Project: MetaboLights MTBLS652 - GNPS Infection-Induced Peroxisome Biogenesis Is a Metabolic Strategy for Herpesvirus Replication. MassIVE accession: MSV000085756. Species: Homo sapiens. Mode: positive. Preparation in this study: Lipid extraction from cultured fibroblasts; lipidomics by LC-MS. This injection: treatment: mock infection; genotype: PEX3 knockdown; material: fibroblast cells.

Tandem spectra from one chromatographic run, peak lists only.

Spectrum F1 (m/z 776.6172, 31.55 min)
#m/z	Abundance
392.142	30
445.094	11
478.183	15
492.237	42
524.240	49
538.271	21
579.719	11
591.425	44
633.211	16
635.278	30
688.871	13
733.112	100
740.850	16
758.584	12

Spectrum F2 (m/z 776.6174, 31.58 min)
#m/z	Abundance
392.186	51
451.334	11
465.159	9
492.171	12
506.111	25
524.236	29
591.103	56
591.621	10
634.141	27
635.306	32
679.289	14
733.263	100
740.011	11
758.491	39

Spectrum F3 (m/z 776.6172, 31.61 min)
#m/z	Abundance
390.092	8
392.146	11
465.073	10
492.163	35
506.063	9
524.302	32
538.245	8
591.371	27
633.373	8
634.352	29
635.315	61
696.534	10
733.264	100
758.495	14

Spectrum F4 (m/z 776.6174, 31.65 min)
#m/z	Abundance
392.230	19
413.038	7
483.099	27
492.302	22
524.153	27
591.108	38
633.032	17
633.616	8
634.395	26
635.236	46
730.294	8
733.335	100
741.177	10
758.793	12

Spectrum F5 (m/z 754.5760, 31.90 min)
#m/z	Abundance
294.215	11
363.112	16
392.140	100
736.224	9

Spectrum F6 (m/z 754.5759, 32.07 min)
#m/z	Abundance
294.224	11
363.129	15
392.135	100
736.291	9

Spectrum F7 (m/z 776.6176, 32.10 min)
#m/z	Abundance
392.225	10
464.522	6
492.134	4
591.296	7
633.273	9
634.882	11
635.412	23
730.269	5
733.195	100
739.939	5
757.962	5
758.482	8

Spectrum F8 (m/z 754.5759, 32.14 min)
#m/z	Abundance
294.211	13
363.105	16
392.120	100
736.242	10

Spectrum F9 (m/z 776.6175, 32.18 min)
#m/z	Abundance
392.219	20
413.954	9
465.018	7
483.238	6
591.425	11
633.257	9
634.300	4
635.419	41
733.177	100
758.537	6

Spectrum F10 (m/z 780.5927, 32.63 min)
#m/z	Abundance
294.162	14
389.169	29
392.143	100
420.198	6
762.258	9

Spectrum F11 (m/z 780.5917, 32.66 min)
#m/z	Abundance
294.188	17
389.166	31
392.099	100
420.163	5
762.430	8

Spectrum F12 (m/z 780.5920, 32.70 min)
#m/z	Abundance
294.183	15
389.135	28
392.135	100
420.165	5
762.342	9

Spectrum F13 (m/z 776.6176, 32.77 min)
#m/z	Abundance
341.342	16
390.121	15
392.092	48
410.195	13
551.531	12
591.338	41
635.073	100
647.541	13
652.430	83
676.643	34
730.375	17
733.170	83
756.918	16
758.211	61

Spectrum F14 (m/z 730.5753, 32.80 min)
#m/z	Abundance
266.171	13
294.193	10
313.236	7
339.191	16
364.081	93
367.173	29
392.118	100
418.126	58
712.422	23

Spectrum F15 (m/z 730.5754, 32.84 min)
#m/z	Abundance
266.246	14
294.294	10
339.140	18
364.104	88
367.268	26
392.138	100
418.159	49
712.227	19

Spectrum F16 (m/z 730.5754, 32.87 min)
#m/z	Abundance
266.135	11
294.153	10
313.196	6
339.113	16
364.117	66
367.165	23
392.140	100
418.118	38
712.281	17

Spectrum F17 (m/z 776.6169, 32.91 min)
#m/z	Abundance
277.032	18
313.290	20
338.288	18
341.238	32
391.170	23
562.094	28
635.270	41
652.404	52
715.364	21
719.250	18
729.835	35
732.986	100
733.628	85
758.400	66

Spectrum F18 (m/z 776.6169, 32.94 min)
#m/z	Abundance
341.390	24
392.148	48
478.122	20
520.620	18
591.427	36
604.001	26
635.293	53
646.532	31
652.289	100
682.452	19
732.344	19
733.180	29
756.209	19
758.047	21

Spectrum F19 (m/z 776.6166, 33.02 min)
#m/z	Abundance
297.025	12
341.192	19
354.918	18
385.210	22
436.178	12
477.239	15
591.480	21
592.353	20
629.787	13
633.075	16
652.531	39
653.220	12
733.460	100
758.102	27

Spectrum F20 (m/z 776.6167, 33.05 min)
#m/z	Abundance
294.119	17
341.290	39
364.035	20
392.159	100
408.353	14
490.181	20
502.316	31
538.418	27
591.193	43
622.628	20
652.525	70
727.206	19
733.472	57
758.357	81

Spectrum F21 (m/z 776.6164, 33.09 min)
#m/z	Abundance
392.162	37
478.250	43
524.092	32
591.343	100
593.114	20
635.319	64
652.309	33
652.828	24
658.882	18
695.155	15
733.398	40
744.618	14
753.370	12
758.093	91

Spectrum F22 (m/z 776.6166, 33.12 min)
#m/z	Abundance
298.760	26
311.178	33
364.292	18
507.827	37
538.342	28
591.143	45
635.610	35
652.367	32
733.212	100
740.396	47
741.751	25
746.608	18
758.042	77
759.455	34

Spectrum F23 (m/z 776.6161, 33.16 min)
#m/z	Abundance
364.423	21
502.783	20
506.303	17
573.884	20
604.367	18
635.375	26
639.700	23
640.703	17
652.391	31
661.590	49
732.334	33
733.135	63
744.384	19
758.469	100

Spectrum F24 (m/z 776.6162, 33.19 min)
#m/z	Abundance
338.292	14
343.289	27
392.306	38
466.037	24
478.271	18
524.263	52
635.367	90
652.367	44
730.194	52
732.939	52
733.566	100
735.095	19
740.441	14
767.885	21

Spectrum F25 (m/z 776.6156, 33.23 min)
#m/z	Abundance
392.172	80
409.303	15
472.205	16
584.288	19
591.396	81
593.503	30
613.066	43
635.229	66
695.238	31
717.301	21
729.958	15
733.354	100
747.709	14
758.386	45

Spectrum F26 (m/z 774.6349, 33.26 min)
#m/z	Abundance
236.960	5
284.869	4
295.980	11
427.265	13
489.693	5
633.056	100
633.585	51
655.997	8
657.378	5
714.139	5
728.057	28
731.347	100
755.875	27
756.444	21

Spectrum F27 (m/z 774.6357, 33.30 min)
#m/z	Abundance
414.956	9
460.669	8
505.516	9
630.535	9
631.256	6
633.331	100
644.073	7
708.197	7
728.031	7
731.243	98
731.874	7
755.333	7
756.498	32
757.260	16

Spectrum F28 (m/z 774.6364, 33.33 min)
#m/z	Abundance
390.285	14
463.209	6
492.259	10
504.351	13
606.542	5
633.278	100
644.476	16
726.539	6
728.457	9
731.256	73
731.815	15
732.415	8
755.872	13
756.486	11

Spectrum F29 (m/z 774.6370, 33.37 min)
#m/z	Abundance
384.991	7
449.250	9
517.047	5
632.299	5
633.247	40
691.970	4
728.233	4
730.423	7
731.356	100
755.556	14
756.231	9

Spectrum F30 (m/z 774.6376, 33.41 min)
#m/z	Abundance
221.959	9
280.957	9
335.417	8
427.011	12
504.267	15
505.457	22
536.331	14
619.369	13
632.527	19
633.443	78
731.293	100
732.090	12
756.654	42
757.370	10

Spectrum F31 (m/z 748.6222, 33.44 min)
#m/z	Abundance
431.741	12
432.903	19
492.759	22
510.096	36
605.505	14
606.324	100
607.269	67
607.913	12
629.454	10
630.239	33
647.998	26
688.292	12
714.504	15
730.532	53

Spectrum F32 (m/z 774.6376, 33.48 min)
#m/z	Abundance
280.948	6
343.197	6
427.382	6
591.321	12
597.083	7
632.273	25
633.445	35
656.575	13
671.376	8
714.729	5
731.327	100
732.213	5
755.677	21
756.539	30

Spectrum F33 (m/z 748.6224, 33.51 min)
#m/z	Abundance
364.289	12
510.207	78
577.826	11
605.340	11
606.323	100
607.408	45
630.502	15
640.820	10
647.280	18
647.902	25
648.436	11
705.350	23
729.663	12
730.524	40

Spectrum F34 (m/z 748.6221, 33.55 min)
#m/z	Abundance
403.184	10
478.316	15
492.572	14
510.299	43
605.650	13
606.441	100
607.461	42
629.545	15
630.324	19
646.948	11
648.197	14
714.259	10
729.809	14
730.552	35

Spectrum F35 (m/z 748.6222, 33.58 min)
#m/z	Abundance
429.898	30
478.375	39
510.279	100
606.424	78
607.463	75
629.662	24
630.298	36
647.773	63
648.456	30
702.052	25
705.266	24
713.870	26
714.447	26
730.451	54

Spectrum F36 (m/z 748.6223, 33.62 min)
#m/z	Abundance
478.494	16
492.552	12
508.323	11
510.334	67
565.440	17
606.418	100
607.352	46
630.431	50
646.310	12
646.947	12
648.011	52
649.224	28
729.866	31
730.540	81

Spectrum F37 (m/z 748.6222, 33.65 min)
#m/z	Abundance
430.955	34
478.374	21
510.382	32
565.479	15
605.523	22
606.533	100
607.316	100
629.335	16
630.112	54
646.446	22
648.182	58
729.855	27
730.407	71
730.948	14

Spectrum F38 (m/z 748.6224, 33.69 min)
#m/z	Abundance
427.041	6
430.777	14
431.886	7
478.221	16
510.339	31
605.411	16
606.357	100
607.336	42
630.263	32
646.905	11
648.033	26
705.453	11
714.652	9
730.361	37

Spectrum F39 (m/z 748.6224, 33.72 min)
#m/z	Abundance
392.091	15
430.734	18
432.718	33
478.298	14
510.211	56
565.012	18
606.365	100
607.482	85
630.330	33
646.216	23
648.085	49
705.282	17
729.469	19
730.319	76

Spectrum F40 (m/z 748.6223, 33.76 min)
#m/z	Abundance
364.207	18
429.089	24
430.711	27
478.332	21
492.144	36
510.334	83
606.433	89
607.444	100
630.060	50
647.184	33
648.228	95
705.456	26
714.223	21
730.707	36

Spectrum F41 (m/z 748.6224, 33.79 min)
#m/z	Abundance
430.821	16
510.302	73
606.373	100
607.473	59
628.145	20
629.369	15
630.186	23
647.528	25
648.096	45
688.187	12
705.694	13
729.884	37
730.412	50
736.861	13

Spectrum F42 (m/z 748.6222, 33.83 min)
#m/z	Abundance
410.981	15
431.423	20
432.960	13
510.353	48
564.573	14
606.481	64
607.427	100
630.444	47
647.240	35
648.029	77
705.339	14
729.159	13
729.677	11
730.378	87

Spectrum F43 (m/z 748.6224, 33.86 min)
#m/z	Abundance
379.068	17
432.904	13
510.210	62
577.868	15
605.933	48
606.503	100
607.490	48
629.971	28
646.050	30
647.551	29
648.163	48
714.939	18
729.781	13
730.470	41

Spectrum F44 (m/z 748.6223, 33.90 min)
#m/z	Abundance
356.765	18
430.789	22
433.287	42
510.265	47
565.358	18
606.435	71
607.196	100
630.303	47
636.577	15
648.116	41
648.653	19
680.499	20
729.763	17
730.436	92

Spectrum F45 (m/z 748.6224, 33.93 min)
#m/z	Abundance
364.050	26
509.792	32
510.344	45
605.203	22
606.283	90
607.383	100
629.156	55
630.202	94
647.293	45
647.875	83
714.835	21
729.853	42
730.395	49
730.995	30

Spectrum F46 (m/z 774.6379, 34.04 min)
#m/z	Abundance
355.056	26
492.250	20
510.299	64
574.868	12
591.366	16
633.141	100
674.289	17
685.785	16
704.496	22
711.285	13
731.478	64
741.958	18
755.242	32
756.128	46

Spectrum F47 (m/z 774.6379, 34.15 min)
#m/z	Abundance
393.414	15
414.946	12
509.717	12
510.241	37
548.040	18
549.133	13
613.457	20
633.341	28
638.939	20
718.467	17
728.236	23
731.125	100
756.187	44
756.825	36

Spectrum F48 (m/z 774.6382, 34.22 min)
#m/z	Abundance
406.045	19
427.242	24
440.055	19
481.867	19
591.278	22
633.540	100
689.033	21
701.214	20
707.092	26
728.138	67
729.160	24
731.357	40
737.874	60
756.328	70

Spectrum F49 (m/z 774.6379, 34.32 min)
#m/z	Abundance
432.151	21
510.413	20
524.040	11
530.294	12
589.497	14
633.125	63
633.713	10
645.633	12
655.877	16
656.652	16
712.792	11
731.375	100
757.363	16
763.777	12

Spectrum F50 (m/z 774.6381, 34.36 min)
#m/z	Abundance
507.609	15
510.299	21
538.537	16
600.033	22
618.949	20
633.491	100
638.880	16
681.923	15
708.201	19
728.279	15
731.629	17
735.921	38
755.166	27
756.141	25

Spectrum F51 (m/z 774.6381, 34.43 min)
#m/z	Abundance
295.036	17
327.113	12
339.289	11
367.130	19
426.878	14
568.466	13
633.261	100
675.207	12
681.191	12
688.943	11
731.333	56
742.149	26
745.953	10
756.027	14

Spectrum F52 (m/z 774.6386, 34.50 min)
#m/z	Abundance
222.820	29
304.049	18
616.880	12
633.321	100
653.617	16
685.783	16
689.121	13
697.209	19
728.161	31
728.753	23
730.998	19
731.660	37
756.267	65
757.119	30

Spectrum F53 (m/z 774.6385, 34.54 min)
#m/z	Abundance
274.051	18
339.388	45
450.229	29
452.885	16
482.112	20
612.460	20
633.446	95
693.706	16
703.267	44
706.779	23
726.409	27
731.348	100
755.106	18
756.351	42

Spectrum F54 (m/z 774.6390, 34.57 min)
#m/z	Abundance
369.096	37
383.167	9
390.131	13
446.122	14
493.167	10
614.382	13
633.345	100
633.869	30
675.098	33
727.873	13
728.782	15
731.405	33
754.922	19
755.452	15

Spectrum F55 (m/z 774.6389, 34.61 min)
#m/z	Abundance
237.118	13
359.122	26
434.279	23
444.943	18
458.695	17
523.995	19
538.370	23
633.314	100
642.614	19
728.781	24
735.286	16
741.881	17
756.255	25
756.800	14

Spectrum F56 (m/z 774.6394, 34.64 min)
#m/z	Abundance
369.407	23
545.218	20
584.122	21
633.490	100
653.885	28
657.168	43
682.331	25
701.133	17
715.326	32
715.961	19
728.541	20
731.299	17
756.261	51
763.668	27

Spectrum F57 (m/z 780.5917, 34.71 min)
#m/z	Abundance
322.308	13
361.184	11
420.139	100
762.277	10

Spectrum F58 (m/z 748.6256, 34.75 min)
#m/z	Abundance
355.037	8
364.311	13
390.336	7
426.417	8
430.415	9
432.954	9
584.522	15
607.373	33
681.953	24
699.382	14
712.386	10
714.691	10
729.788	45
730.450	100

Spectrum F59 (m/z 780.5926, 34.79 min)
#m/z	Abundance
322.269	12
361.159	15
420.194	100
762.203	6

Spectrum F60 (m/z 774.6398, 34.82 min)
#m/z	Abundance
294.703	11
370.670	20
375.167	6
472.083	6
633.464	100
650.285	12
655.622	10
692.783	22
700.285	20
700.909	25
728.088	9
732.479	19
755.793	31
756.562	44

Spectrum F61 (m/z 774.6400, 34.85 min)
#m/z	Abundance
282.958	6
294.951	8
387.873	7
418.043	11
515.382	8
628.361	8
632.289	7
633.347	100
650.534	9
687.124	13
712.464	9
727.702	19
755.625	5
756.257	25

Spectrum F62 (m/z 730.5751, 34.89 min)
#m/z	Abundance
294.330	12
339.129	18
392.136	100
420.187	9
712.360	6

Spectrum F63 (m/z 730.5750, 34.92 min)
#m/z	Abundance
294.296	14
339.171	21
364.328	4
390.206	5
392.142	100
420.260	14
712.401	5

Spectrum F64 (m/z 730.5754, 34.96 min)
#m/z	Abundance
294.012	6
339.181	14
364.195	6
392.105	100
420.272	10
712.295	15

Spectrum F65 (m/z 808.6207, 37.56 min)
#m/z	Abundance
322.316	17
389.241	27
392.199	7
420.172	100
446.111	14
667.355	4
790.005	7
790.625	6

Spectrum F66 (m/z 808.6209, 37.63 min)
#m/z	Abundance
322.180	15
389.151	23
392.321	7
420.091	100
446.165	8
790.407	6

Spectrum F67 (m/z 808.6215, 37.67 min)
#m/z	Abundance
322.240	15
389.082	20
392.224	10
420.146	100
446.263	9
790.324	12

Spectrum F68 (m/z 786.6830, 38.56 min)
#m/z	Abundance
606.491	12
624.224	100
624.814	8
645.517	10
768.100	5

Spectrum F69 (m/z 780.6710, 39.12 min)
#m/z	Abundance
250.061	10
264.244	100
265.037	5
392.284	6
420.081	4
597.446	4
599.911	7
600.428	30
618.360	24
650.649	11
737.192	79
737.785	5
762.123	5
763.013	5

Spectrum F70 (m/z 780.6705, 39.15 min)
#m/z	Abundance
264.143	71
600.271	53
602.557	13
618.696	7
619.618	8
663.482	11
681.114	7
716.597	11
733.812	8
737.244	100
744.128	27
750.459	7
762.230	9
762.981	8

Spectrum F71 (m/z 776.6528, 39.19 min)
#m/z	Abundance
391.932	19
444.780	19
548.107	15
630.462	25
635.501	26
658.842	19
664.367	13
677.424	18
697.381	18
702.277	13
719.373	17
733.554	17
757.395	52
758.309	100

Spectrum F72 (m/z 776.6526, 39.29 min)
#m/z	Abundance
369.953	17
392.365	18
446.039	13
446.956	14
591.392	27
617.208	10
701.543	17
732.129	19
733.331	53
746.424	22
755.381	19
757.535	100
758.351	61
759.095	24

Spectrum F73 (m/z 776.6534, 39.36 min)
#m/z	Abundance
379.466	14
538.462	18
577.049	27
591.290	16
658.221	15
659.255	39
684.415	20
712.874	24
729.919	23
740.042	25
746.413	25
756.588	21
757.521	100
758.589	42

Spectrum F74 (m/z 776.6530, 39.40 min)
#m/z	Abundance
354.667	22
428.905	30
522.952	18
538.359	23
562.294	13
599.943	16
612.215	15
630.209	14
729.692	49
730.534	20
740.587	47
757.600	100
758.251	23
758.874	15

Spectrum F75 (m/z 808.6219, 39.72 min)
#m/z	Abundance
350.260	11
361.073	10
448.184	100
790.509	7

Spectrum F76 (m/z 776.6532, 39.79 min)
#m/z	Abundance
369.121	23
392.277	41
428.977	28
502.715	22
521.374	19
590.053	19
591.350	51
659.164	48
661.626	21
716.861	23
729.731	42
730.236	100
745.285	22
758.919	33

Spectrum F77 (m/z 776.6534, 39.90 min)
#m/z	Abundance
224.037	18
411.367	26
523.749	35
538.582	23
591.355	41
603.698	19
633.047	26
658.367	24
681.880	21
728.919	37
729.922	42
756.277	19
758.193	100
758.798	72

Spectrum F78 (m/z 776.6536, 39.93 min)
#m/z	Abundance
369.044	14
399.363	29
524.306	16
568.125	22
579.380	24
591.176	29
672.527	19
729.687	49
730.283	100
733.465	19
740.697	21
744.130	20
758.356	60
759.127	22

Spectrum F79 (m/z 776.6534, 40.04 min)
#m/z	Abundance
264.782	15
358.417	8
404.210	9
444.794	9
445.470	15
520.383	10
559.500	21
676.417	8
696.129	18
701.250	8
728.250	7
729.921	100
733.200	15
757.875	72

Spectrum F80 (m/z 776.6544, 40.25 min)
#m/z	Abundance
294.293	17
296.880	18
392.336	18
524.378	18
591.356	51
646.049	14
658.471	17
677.500	41
695.697	18
712.797	13
730.213	93
740.118	16
746.433	18
758.371	100

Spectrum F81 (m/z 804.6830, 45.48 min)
#m/z	Abundance
327.030	10
370.867	8
437.362	10
548.922	14
619.261	32
706.112	8
718.962	14
722.710	17
761.423	18
767.913	21
770.663	54
785.552	10
786.236	100
786.863	63

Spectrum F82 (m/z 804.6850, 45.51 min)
#m/z	Abundance
428.843	21
524.377	9
540.536	17
548.703	13
663.752	19
686.759	29
696.787	10
703.455	12
770.528	9
783.308	10
784.208	11
785.600	19
786.138	63
786.692	100

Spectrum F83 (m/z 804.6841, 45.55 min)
#m/z	Abundance
350.879	10
354.793	12
414.926	11
462.365	10
488.746	14
620.814	12
658.379	10
683.204	10
686.458	16
743.632	11
770.142	16
770.816	45
772.537	10
786.385	100

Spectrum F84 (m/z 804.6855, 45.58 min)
#m/z	Abundance
377.248	21
417.203	19
548.798	39
605.587	15
609.057	15
735.228	30
744.539	21
770.024	22
770.623	18
784.788	17
786.016	77
786.529	100
787.031	25
795.375	25

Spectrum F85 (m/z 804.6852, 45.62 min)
#m/z	Abundance
354.990	22
488.943	18
536.369	23
542.366	19
548.483	30
588.126	16
683.116	26
685.576	16
758.056	37
760.420	21
762.960	16
770.615	54
786.286	100
787.045	32

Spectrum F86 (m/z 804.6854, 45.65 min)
#m/z	Abundance
400.784	8
488.724	24
548.511	16
568.131	8
589.619	6
667.433	8
686.880	16
703.043	10
706.493	12
768.503	13
770.810	13
774.758	12
785.180	36
786.360	100

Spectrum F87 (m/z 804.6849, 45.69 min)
#m/z	Abundance
432.425	11
488.878	13
532.968	6
535.537	24
538.459	7
548.637	10
623.239	12
660.534	10
682.993	8
761.551	11
770.674	19
771.870	8
776.534	11
786.564	100

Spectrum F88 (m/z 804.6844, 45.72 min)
#m/z	Abundance
354.961	13
413.887	13
463.473	12
488.856	31
548.907	14
621.359	12
663.291	17
686.767	18
690.873	14
698.006	20
757.958	23
770.568	68
785.659	17
786.543	100

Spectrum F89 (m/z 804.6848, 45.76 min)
#m/z	Abundance
354.954	17
415.002	42
472.462	20
488.535	15
537.365	16
547.710	13
548.996	31
567.796	18
757.930	25
758.701	24
768.344	29
770.795	56
785.832	37
786.595	100

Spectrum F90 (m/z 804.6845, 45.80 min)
#m/z	Abundance
280.999	25
354.931	22
414.830	32
488.538	17
489.049	21
548.598	75
621.119	26
682.785	36
711.916	24
757.940	27
758.559	40
767.996	32
770.283	20
786.647	100

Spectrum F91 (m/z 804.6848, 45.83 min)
#m/z	Abundance
354.859	18
458.448	9
488.865	9
548.650	21
566.624	9
659.112	9
663.502	10
716.033	12
750.846	17
758.371	34
770.447	56
784.200	9
785.878	100
786.674	41
